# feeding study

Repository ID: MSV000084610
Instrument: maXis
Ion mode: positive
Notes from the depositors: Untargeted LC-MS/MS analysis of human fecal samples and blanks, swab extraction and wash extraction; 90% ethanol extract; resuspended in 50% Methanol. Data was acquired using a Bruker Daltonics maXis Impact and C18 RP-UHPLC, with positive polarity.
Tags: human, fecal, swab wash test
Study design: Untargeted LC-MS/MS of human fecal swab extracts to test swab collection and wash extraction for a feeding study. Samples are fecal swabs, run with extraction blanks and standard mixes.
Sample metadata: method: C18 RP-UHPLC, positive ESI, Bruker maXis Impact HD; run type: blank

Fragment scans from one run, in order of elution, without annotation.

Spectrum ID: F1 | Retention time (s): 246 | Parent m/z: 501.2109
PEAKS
mz[501.210]=100;
mz[209.078]=15;
mz[139.007]=10;
mz[221.113]=10;
mz[123.042]=9;
mz[107.050]=9;
mz[283.151]=8;
mz[255.124]=8;
mz[267.119]=8;
mz[109.065]=8;
mz[223.098]=8;
mz[269.136]=7;
mz[277.138]=7;
mz[211.095]=7

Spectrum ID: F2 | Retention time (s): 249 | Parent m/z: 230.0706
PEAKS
mz[105.034]=100;
mz[149.060]=72;
mz[160.991]=26;
mz[179.003]=25;
mz[197.012]=19;
mz[215.023]=17;
mz[106.038]=10;
mz[150.064]=8;
mz[77.039]=7;
mz[165.994]=6;
mz[147.983]=5;
mz[100.991]=4;
mz[198.018]=4;
mz[184.005]=3

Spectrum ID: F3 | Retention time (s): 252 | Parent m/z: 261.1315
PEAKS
mz[261.132]=100;
mz[123.080]=17;
mz[157.020]=12;
mz[259.119]=10;
mz[84.961]=9;
mz[98.974]=7;
mz[139.077]=7;
mz[109.102]=6;
mz[171.035]=6;
mz[81.070]=6;
mz[97.064]=6;
mz[141.055]=6;
mz[121.104]=5

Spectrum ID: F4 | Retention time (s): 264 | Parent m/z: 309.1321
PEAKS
mz[156.078]=100;
mz[156.011]=35;
mz[108.045]=32;
mz[92.050]=19;
mz[245.103]=14;
mz[154.061]=12;
mz[173.058]=10;
mz[218.024]=9;
mz[155.070]=7;
mz[251.125]=6;
mz[157.082]=4;
mz[123.081]=4;
mz[230.081]=4;
mz[307.154]=4

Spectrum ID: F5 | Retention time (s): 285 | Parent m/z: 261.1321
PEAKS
mz[261.132]=100;
mz[259.116]=17;
mz[123.081]=15;
mz[111.042]=7;
mz[109.064]=6;
mz[125.063]=6;
mz[131.082]=5;
mz[139.010]=5;
mz[97.065]=5;
mz[113.062]=5;
mz[169.015]=5;
mz[91.054]=5

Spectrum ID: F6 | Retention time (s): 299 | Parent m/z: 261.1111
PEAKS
mz[261.113]=100;
mz[259.118]=12;
mz[123.082]=10;
mz[119.084]=9;
mz[205.036]=7;
mz[109.067]=5;
mz[220.168]=5;
mz[93.070]=5;
mz[97.065]=5;
mz[131.090]=5;
mz[137.096]=4;
mz[179.003]=4;
mz[95.084]=4;
mz[172.991]=4

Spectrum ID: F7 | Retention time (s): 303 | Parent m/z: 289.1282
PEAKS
mz[289.126]=100;
mz[97.065]=15;
mz[139.005]=14;
mz[287.112]=10;
mz[93.071]=8;
mz[91.054]=7;
mz[135.081]=7;
mz[113.062]=6;
mz[169.089]=6;
mz[139.111]=6;
mz[189.050]=5;
mz[67.056]=5;
mz[179.104]=5;
mz[165.127]=5

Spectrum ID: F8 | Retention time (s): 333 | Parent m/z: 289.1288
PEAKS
mz[289.128]=100;
mz[123.083]=16;
mz[81.071]=13;
mz[109.066]=13;
mz[153.023]=11;
mz[111.082]=10;
mz[203.069]=9;
mz[169.086]=9;
mz[137.055]=8;
mz[111.045]=8;
mz[95.086]=8;
mz[121.102]=8;
mz[99.045]=7;
mz[105.070]=7

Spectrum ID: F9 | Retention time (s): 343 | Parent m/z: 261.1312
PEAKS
mz[261.131]=100;
mz[259.115]=22;
mz[139.009]=12;
mz[159.034]=9;
mz[121.102]=8;
mz[95.085]=8;
mz[157.018]=8;
mz[197.053]=8;
mz[109.064]=7;
mz[124.089]=6;
mz[161.099]=6

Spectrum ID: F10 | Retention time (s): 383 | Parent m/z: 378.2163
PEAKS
mz[149.061]=100;
mz[105.035]=40;
mz[150.064]=21;
mz[123.083]=11;
mz[139.008]=10;
mz[115.077]=9;
mz[157.019]=8;
mz[229.042]=6;
mz[195.143]=6;
mz[97.067]=5;
mz[319.184]=5;
mz[139.078]=5;
mz[137.095]=5;
mz[323.147]=5

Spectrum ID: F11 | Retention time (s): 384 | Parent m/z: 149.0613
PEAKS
mz[105.035]=100;
mz[77.040]=32;
mz[149.062]=22;
mz[95.051]=12;
mz[106.039]=10;
mz[78.044]=2;
mz[81.036]=2

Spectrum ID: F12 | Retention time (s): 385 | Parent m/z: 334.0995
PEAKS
mz[149.062]=100;
mz[105.035]=45;
mz[150.065]=11;
mz[160.993]=7;
mz[179.004]=6;
mz[197.015]=5;
mz[215.026]=4;
mz[106.039]=3;
mz[151.067]=1;
mz[77.040]=1;
mz[267.058]=1

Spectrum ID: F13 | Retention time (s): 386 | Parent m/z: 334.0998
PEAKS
mz[149.062]=100;
mz[105.035]=43;
mz[150.065]=11;
mz[179.004]=6;
mz[160.993]=6;
mz[197.014]=5;
mz[215.025]=4;
mz[106.038]=3;
mz[77.041]=1;
mz[151.067]=1;
mz[267.057]=1

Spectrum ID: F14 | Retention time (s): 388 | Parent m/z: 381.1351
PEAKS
mz[381.134]=100;
mz[149.061]=14;
mz[105.035]=4;
mz[123.082]=4;
mz[121.101]=3;
mz[179.108]=2;
mz[139.007]=2;
mz[181.084]=2;
mz[121.062]=2;
mz[193.089]=2;
mz[379.179]=2;
mz[91.057]=2;
mz[215.023]=2;
mz[165.096]=2

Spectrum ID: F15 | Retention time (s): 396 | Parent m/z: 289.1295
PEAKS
mz[289.129]=100;
mz[123.081]=17;
mz[105.035]=16;
mz[95.087]=14;
mz[133.104]=11;
mz[97.064]=10;
mz[119.089]=10;
mz[179.005]=10;
mz[139.078]=10;
mz[160.992]=10;
mz[287.112]=8;
mz[101.062]=8;
mz[141.093]=7;
mz[95.051]=6

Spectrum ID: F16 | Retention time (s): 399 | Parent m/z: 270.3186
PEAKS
mz[270.319]=100;
mz[186.224]=34;
mz[187.228]=4;
mz[184.207]=3;
mz[102.129]=2;
mz[123.083]=2;
mz[135.084]=1;
mz[95.087]=1;
mz[211.098]=1;
mz[111.046]=1;
mz[107.088]=1;
mz[105.072]=1;
mz[179.005]=1;
mz[113.063]=1

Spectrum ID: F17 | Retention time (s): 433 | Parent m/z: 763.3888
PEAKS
mz[421.239]=100;
mz[365.141]=77;
mz[123.043]=22;
mz[366.143]=19;
mz[423.202]=18;
mz[423.245]=18;
mz[422.244]=18;
mz[321.151]=18;
mz[197.082]=18;
mz[425.219]=18;
mz[419.190]=14;
mz[421.193]=13;
mz[237.116]=13;
mz[181.088]=12

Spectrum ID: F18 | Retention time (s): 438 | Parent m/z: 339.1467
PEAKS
mz[105.035]=100;
mz[163.078]=71;
mz[209.082]=16;
mz[337.210]=15;
mz[121.102]=12;
mz[123.047]=11;
mz[123.083]=11;
mz[279.124]=8;
mz[137.099]=7;
mz[339.145]=7;
mz[337.169]=7;
mz[139.011]=7;
mz[319.201]=6;
mz[171.037]=6

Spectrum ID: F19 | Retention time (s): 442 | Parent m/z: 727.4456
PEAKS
mz[727.445]=100;
mz[133.088]=10;
mz[365.145]=7;
mz[123.043]=6;
mz[385.185]=6;
mz[383.170]=5;
mz[237.114]=4;
mz[177.116]=4;
mz[209.081]=4;
mz[181.085]=4;
mz[144.081]=4;
mz[255.122]=3;
mz[247.210]=3;
mz[197.083]=3

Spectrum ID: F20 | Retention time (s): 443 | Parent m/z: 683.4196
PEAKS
mz[683.417]=100;
mz[365.141]=12;
mz[123.043]=9;
mz[133.088]=8;
mz[341.161]=8;
mz[209.082]=7;
mz[339.146]=4;
mz[323.147]=4;
mz[181.086]=4;
mz[237.112]=4;
mz[255.124]=4;
mz[131.073]=4;
mz[137.058]=4;
mz[247.208]=4

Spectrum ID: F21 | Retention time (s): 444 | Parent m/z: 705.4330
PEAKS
mz[705.432]=100;
mz[365.142]=45;
mz[123.044]=11;
mz[366.143]=11;
mz[197.083]=11;
mz[255.125]=9;
mz[181.086]=8;
mz[137.061]=7;
mz[703.364]=7;
mz[121.066]=6;
mz[269.139]=6;
mz[345.154]=6;
mz[209.081]=6;
mz[133.088]=6

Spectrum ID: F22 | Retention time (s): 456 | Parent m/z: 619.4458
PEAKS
mz[619.446]=100;
mz[540.013]=22;
mz[617.431]=12;
mz[477.994]=9;
mz[558.020]=7;
mz[393.976]=7;
mz[475.998]=4;
mz[455.993]=4;
mz[413.981]=4;
mz[181.085]=3;
mz[197.081]=3;
mz[123.083]=2;
mz[331.956]=2;
mz[209.079]=2

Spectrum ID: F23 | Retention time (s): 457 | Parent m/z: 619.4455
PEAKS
mz[619.446]=100;
mz[540.013]=13;
mz[617.430]=7;
mz[558.024]=5;
mz[477.995]=5;
mz[475.999]=4;
mz[393.976]=3;
mz[455.993]=3;
mz[415.978]=2;
mz[209.083]=2;
mz[413.982]=2;
mz[331.960]=2;
mz[329.157]=1;
mz[123.042]=1

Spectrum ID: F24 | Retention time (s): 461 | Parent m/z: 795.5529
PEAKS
mz[795.553]=100;
mz[123.044]=1;
mz[255.122]=1;
mz[197.083]=1;
mz[137.059]=1;
mz[181.086]=1;
mz[209.079]=1;
mz[341.160]=1;
mz[169.090]=1;
mz[237.116]=1;
mz[277.142]=1;
mz[415.195]=1;
mz[223.098]=1;
mz[211.097]=1

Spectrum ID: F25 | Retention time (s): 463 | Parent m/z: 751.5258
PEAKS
mz[751.526]=100;
mz[197.082]=1;
mz[209.079]=1;
mz[123.082]=1;
mz[181.085]=1;
mz[195.100]=1;
mz[251.127]=1;
mz[137.059]=1;
mz[123.043]=1

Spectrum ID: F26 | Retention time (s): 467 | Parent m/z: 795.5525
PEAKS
mz[795.553]=100;
mz[123.043]=1

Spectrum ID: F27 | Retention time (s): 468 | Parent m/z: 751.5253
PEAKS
mz[751.526]=100

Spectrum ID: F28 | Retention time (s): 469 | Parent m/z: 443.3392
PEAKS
mz[443.340]=100;
mz[389.175]=6;
mz[315.100]=4;
mz[259.038]=3;
mz[179.070]=3;
mz[333.111]=2;
mz[343.168]=1;
mz[371.166]=1;
mz[287.104]=1;
mz[345.185]=1;
mz[390.176]=1;
mz[177.031]=1

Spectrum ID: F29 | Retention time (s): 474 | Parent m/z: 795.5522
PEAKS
mz[795.552]=100;
mz[355.287]=1;
mz[181.087]=1;
mz[123.045]=1;
mz[209.082]=1;
mz[137.058]=1;
mz[195.100]=1;
mz[445.239]=1;
mz[267.125]=1;
mz[197.079]=1;
mz[283.118]=1;
mz[792.599]=1

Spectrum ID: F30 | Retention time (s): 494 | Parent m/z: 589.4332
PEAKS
mz[589.433]=100;
mz[123.044]=13;
mz[137.059]=8;
mz[181.086]=8;
mz[237.113]=7;
mz[197.082]=7;
mz[329.160]=7;
mz[255.118]=5;
mz[209.080]=5;
mz[123.082]=5;
mz[313.164]=5;
mz[587.286]=5;
mz[138.064]=4;
mz[195.101]=4

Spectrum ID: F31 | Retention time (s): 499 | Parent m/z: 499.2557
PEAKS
mz[123.042]=100;
mz[181.085]=63;
mz[237.113]=45;
mz[195.101]=42;
mz[251.129]=34;
mz[223.098]=34;
mz[209.079]=34;
mz[193.085]=32;
mz[497.278]=32;
mz[255.122]=32;
mz[177.089]=29;
mz[183.064]=29;
mz[179.068]=29;
mz[197.079]=27

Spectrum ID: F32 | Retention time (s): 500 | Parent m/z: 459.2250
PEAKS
mz[457.354]=100;
mz[123.042]=22;
mz[255.122]=17;
mz[123.081]=15;
mz[97.067]=12;
mz[211.096]=10;
mz[183.062]=10;
mz[109.066]=9;
mz[193.086]=9;
mz[137.060]=8;
mz[151.078]=8;
mz[197.080]=8;
mz[195.101]=7;
mz[165.054]=7

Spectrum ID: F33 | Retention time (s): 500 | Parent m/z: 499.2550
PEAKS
mz[123.043]=100;
mz[497.278]=82;
mz[197.080]=58;
mz[209.081]=47;
mz[195.102]=46;
mz[181.085]=42;
mz[123.081]=41;
mz[237.111]=40;
mz[179.072]=38;
mz[137.060]=36;
mz[267.124]=35;
mz[193.084]=30;
mz[295.154]=29;
mz[163.073]=26

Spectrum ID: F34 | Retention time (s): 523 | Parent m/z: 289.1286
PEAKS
mz[289.128]=100;
mz[287.111]=13;
mz[137.098]=12;
mz[121.102]=10;
mz[115.076]=10;
mz[169.086]=9;
mz[153.092]=8;
mz[149.096]=8;
mz[123.082]=7;
mz[99.046]=7;
mz[109.065]=7;
mz[151.113]=7;
mz[181.090]=6;
mz[121.069]=5

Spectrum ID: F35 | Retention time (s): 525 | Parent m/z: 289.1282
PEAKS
mz[289.127]=100;
mz[123.081]=19;
mz[287.115]=11;
mz[111.080]=9;
mz[137.097]=9;
mz[111.045]=7;
mz[139.074]=6;
mz[113.060]=6;
mz[159.118]=6;
mz[97.065]=6;
mz[197.056]=6;
mz[123.044]=5

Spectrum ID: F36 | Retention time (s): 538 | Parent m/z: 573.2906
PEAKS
mz[329.159]=100;
mz[181.086]=74;
mz[123.042]=68;
mz[137.058]=66;
mz[197.081]=60;
mz[255.120]=46;
mz[209.080]=42;
mz[195.099]=37;
mz[295.152]=33;
mz[311.148]=30;
mz[573.294]=29;
mz[571.432]=28;
mz[123.081]=28;
mz[179.106]=26

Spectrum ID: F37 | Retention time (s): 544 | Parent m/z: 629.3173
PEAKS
mz[123.043]=100;
mz[255.123]=60;
mz[329.159]=59;
mz[137.060]=55;
mz[181.084]=48;
mz[237.110]=42;
mz[197.081]=40;
mz[209.078]=37;
mz[311.149]=33;
mz[323.148]=33;
mz[195.101]=33;
mz[193.084]=32;
mz[251.127]=32;
mz[295.155]=31

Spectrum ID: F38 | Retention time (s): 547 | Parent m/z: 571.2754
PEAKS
mz[123.044]=100;
mz[181.083]=66;
mz[329.157]=55;
mz[197.079]=51;
mz[193.086]=50;
mz[195.101]=47;
mz[137.059]=44;
mz[209.080]=42;
mz[237.111]=37;
mz[267.121]=33;
mz[123.081]=31;
mz[251.126]=31;
mz[265.107]=30;
mz[139.075]=29

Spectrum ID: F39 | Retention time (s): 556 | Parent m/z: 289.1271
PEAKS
mz[289.127]=100;
mz[123.081]=15;
mz[287.112]=10;
mz[169.087]=9;
mz[113.061]=6;
mz[139.073]=6;
mz[121.102]=5;
mz[155.112]=5;
mz[95.049]=5;
mz[95.086]=5;
mz[145.104]=5;
mz[112.047]=4;
mz[147.118]=4;
mz[111.044]=4

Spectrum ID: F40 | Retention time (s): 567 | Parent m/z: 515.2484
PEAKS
mz[123.043]=100;
mz[181.084]=74;
mz[255.122]=55;
mz[209.079]=52;
mz[137.059]=46;
mz[197.079]=44;
mz[195.098]=42;
mz[237.111]=38;
mz[295.154]=33;
mz[123.081]=32;
mz[256.265]=31;
mz[267.120]=28;
mz[283.265]=26;
mz[251.125]=25

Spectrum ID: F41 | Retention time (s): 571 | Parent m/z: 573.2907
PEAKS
mz[123.042]=100;
mz[329.160]=96;
mz[255.121]=64;
mz[237.110]=58;
mz[197.079]=53;
mz[195.100]=50;
mz[209.079]=40;
mz[181.083]=40;
mz[313.164]=32;
mz[253.103]=30;
mz[183.063]=30;
mz[193.084]=30;
mz[235.130]=28;
mz[253.141]=27

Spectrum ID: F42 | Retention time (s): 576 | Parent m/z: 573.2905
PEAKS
mz[329.159]=100;
mz[123.042]=96;
mz[181.083]=88;
mz[197.079]=84;
mz[195.100]=67;
mz[137.058]=65;
mz[571.471]=60;
mz[237.111]=59;
mz[255.121]=48;
mz[123.081]=42;
mz[209.080]=40;
mz[223.094]=35;
mz[193.086]=31;
mz[267.120]=31

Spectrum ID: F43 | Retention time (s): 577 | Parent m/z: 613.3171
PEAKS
mz[123.043]=100;
mz[329.159]=80;
mz[137.058]=73;
mz[237.110]=61;
mz[295.154]=60;
mz[181.084]=58;
mz[197.078]=55;
mz[209.080]=54;
mz[323.149]=48;
mz[123.082]=47;
mz[255.120]=45;
mz[251.126]=44;
mz[311.147]=43;
mz[313.162]=41

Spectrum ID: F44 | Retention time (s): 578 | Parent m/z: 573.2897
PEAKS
mz[329.157]=100;
mz[123.042]=92;
mz[181.085]=92;
mz[571.473]=90;
mz[137.059]=79;
mz[197.080]=72;
mz[237.111]=64;
mz[255.121]=57;
mz[209.079]=52;
mz[313.163]=47;
mz[195.099]=45;
mz[183.062]=37;
mz[211.095]=35;
mz[573.283]=33

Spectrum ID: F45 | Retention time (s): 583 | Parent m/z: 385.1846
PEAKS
mz[255.120]=100;
mz[123.042]=63;
mz[183.062]=63;
mz[123.080]=47;
mz[137.057]=44;
mz[197.078]=41;
mz[181.084]=37;
mz[109.102]=37;
mz[237.111]=35;
mz[179.071]=33;
mz[121.064]=31;
mz[97.065]=26;
mz[179.105]=25;
mz[195.101]=22

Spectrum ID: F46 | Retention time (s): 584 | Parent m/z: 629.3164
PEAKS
mz[123.042]=100;
mz[329.158]=96;
mz[197.080]=89;
mz[209.079]=72;
mz[255.122]=68;
mz[181.085]=67;
mz[325.163]=66;
mz[123.081]=63;
mz[237.111]=57;
mz[137.058]=56;
mz[195.101]=53;
mz[341.159]=52;
mz[267.123]=49;
mz[253.105]=44

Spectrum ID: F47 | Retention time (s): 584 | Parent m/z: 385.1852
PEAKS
mz[255.121]=100;
mz[123.043]=71;
mz[183.064]=57;
mz[197.080]=48;
mz[123.081]=41;
mz[237.109]=33;
mz[137.059]=32;
mz[181.085]=31;
mz[179.069]=25;
mz[97.066]=21;
mz[223.097]=21;
mz[195.099]=20;
mz[295.151]=20;
mz[109.100]=19

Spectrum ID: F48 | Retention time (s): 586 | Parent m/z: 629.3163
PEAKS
mz[329.159]=100;
mz[123.043]=91;
mz[181.085]=68;
mz[137.058]=66;
mz[255.122]=54;
mz[323.147]=48;
mz[197.081]=47;
mz[341.159]=46;
mz[237.110]=45;
mz[195.100]=41;
mz[325.162]=36;
mz[123.083]=35;
mz[295.154]=34;
mz[311.148]=33

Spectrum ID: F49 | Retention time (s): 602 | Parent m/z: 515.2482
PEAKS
mz[123.042]=100;
mz[181.084]=93;
mz[123.081]=74;
mz[197.079]=66;
mz[255.122]=64;
mz[137.058]=62;
mz[209.081]=55;
mz[179.068]=52;
mz[195.100]=50;
mz[513.270]=40;
mz[121.065]=39;
mz[179.104]=39;
mz[267.120]=38;
mz[237.112]=35

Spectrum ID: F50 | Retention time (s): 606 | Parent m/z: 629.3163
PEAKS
mz[329.158]=100;
mz[123.043]=92;
mz[137.058]=68;
mz[255.121]=54;
mz[123.081]=53;
mz[209.078]=53;
mz[197.079]=50;
mz[181.085]=50;
mz[237.109]=45;
mz[323.149]=44;
mz[311.147]=37;
mz[195.100]=35;
mz[341.160]=34;
mz[629.323]=34

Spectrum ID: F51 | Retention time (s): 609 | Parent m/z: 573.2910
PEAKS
mz[329.159]=100;
mz[123.042]=98;
mz[181.085]=76;
mz[197.079]=66;
mz[571.474]=63;
mz[195.099]=56;
mz[223.095]=53;
mz[255.121]=52;
mz[137.059]=43;
mz[123.081]=36;
mz[209.079]=35;
mz[121.062]=35;
mz[313.160]=34;
mz[237.110]=34

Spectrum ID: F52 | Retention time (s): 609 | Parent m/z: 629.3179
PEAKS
mz[329.158]=100;
mz[181.085]=66;
mz[209.080]=64;
mz[197.079]=61;
mz[255.121]=56;
mz[123.042]=52;
mz[137.057]=48;
mz[237.111]=45;
mz[195.101]=43;
mz[183.063]=39;
mz[311.147]=35;
mz[341.156]=33;
mz[295.154]=33;
mz[323.150]=32

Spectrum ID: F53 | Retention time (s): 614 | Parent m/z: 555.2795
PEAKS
mz[123.042]=100;
mz[552.639]=82;
mz[181.085]=60;
mz[237.111]=54;
mz[137.059]=53;
mz[195.101]=49;
mz[295.153]=48;
mz[209.080]=45;
mz[295.115]=43;
mz[197.079]=42;
mz[251.125]=39;
mz[255.121]=39;
mz[123.081]=38;
mz[553.290]=35

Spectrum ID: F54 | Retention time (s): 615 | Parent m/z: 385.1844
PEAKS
mz[255.121]=100;
mz[183.064]=58;
mz[123.043]=58;
mz[123.081]=40;
mz[181.084]=26;
mz[121.064]=22;
mz[125.023]=21;
mz[197.080]=21;
mz[137.060]=21;
mz[137.096]=19;
mz[179.106]=18;
mz[237.110]=17;
mz[97.066]=17;
mz[195.100]=16

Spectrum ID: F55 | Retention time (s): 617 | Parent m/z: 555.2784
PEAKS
mz[123.042]=100;
mz[181.084]=80;
mz[552.635]=77;
mz[237.111]=64;
mz[195.100]=54;
mz[295.152]=48;
mz[137.058]=47;
mz[209.079]=46;
mz[123.080]=36;
mz[163.075]=36;
mz[295.114]=35;
mz[251.127]=34;
mz[177.087]=34;
mz[311.146]=33

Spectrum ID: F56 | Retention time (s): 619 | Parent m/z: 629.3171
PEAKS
mz[329.158]=100;
mz[123.042]=74;
mz[627.534]=73;
mz[181.084]=69;
mz[137.058]=57;
mz[183.064]=51;
mz[237.110]=50;
mz[255.120]=50;
mz[209.079]=47;
mz[197.078]=44;
mz[195.101]=43;
mz[313.164]=40;
mz[323.149]=39;
mz[295.153]=37

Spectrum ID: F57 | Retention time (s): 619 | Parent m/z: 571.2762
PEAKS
mz[123.042]=100;
mz[329.159]=81;
mz[181.084]=75;
mz[237.111]=57;
mz[313.164]=46;
mz[137.058]=45;
mz[123.081]=44;
mz[195.101]=42;
mz[179.068]=41;
mz[209.080]=41;
mz[255.122]=40;
mz[197.079]=38;
mz[139.075]=38;
mz[267.122]=38

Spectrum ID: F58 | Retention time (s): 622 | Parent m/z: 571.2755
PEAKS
mz[123.042]=100;
mz[329.157]=95;
mz[197.079]=75;
mz[267.122]=61;
mz[255.122]=61;
mz[181.086]=61;
mz[237.110]=57;
mz[195.100]=53;
mz[137.057]=53;
mz[123.082]=45;
mz[569.299]=42;
mz[209.080]=40;
mz[183.063]=37;
mz[223.093]=35

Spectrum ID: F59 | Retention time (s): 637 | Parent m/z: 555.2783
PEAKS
mz[123.043]=100;
mz[181.084]=94;
mz[552.641]=74;
mz[195.100]=66;
mz[237.110]=64;
mz[123.081]=59;
mz[179.070]=53;
mz[295.153]=53;
mz[223.094]=50;
mz[251.127]=48;
mz[197.080]=45;
mz[255.120]=44;
mz[193.084]=44;
mz[267.122]=42

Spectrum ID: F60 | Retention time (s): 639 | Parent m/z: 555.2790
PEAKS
mz[123.042]=100;
mz[237.112]=79;
mz[552.636]=66;
mz[123.081]=54;
mz[181.083]=54;
mz[295.153]=50;
mz[311.146]=45;
mz[235.131]=42;
mz[221.115]=39;
mz[209.082]=36;
mz[197.078]=35;
mz[255.120]=35;
mz[223.095]=33;
mz[137.058]=32
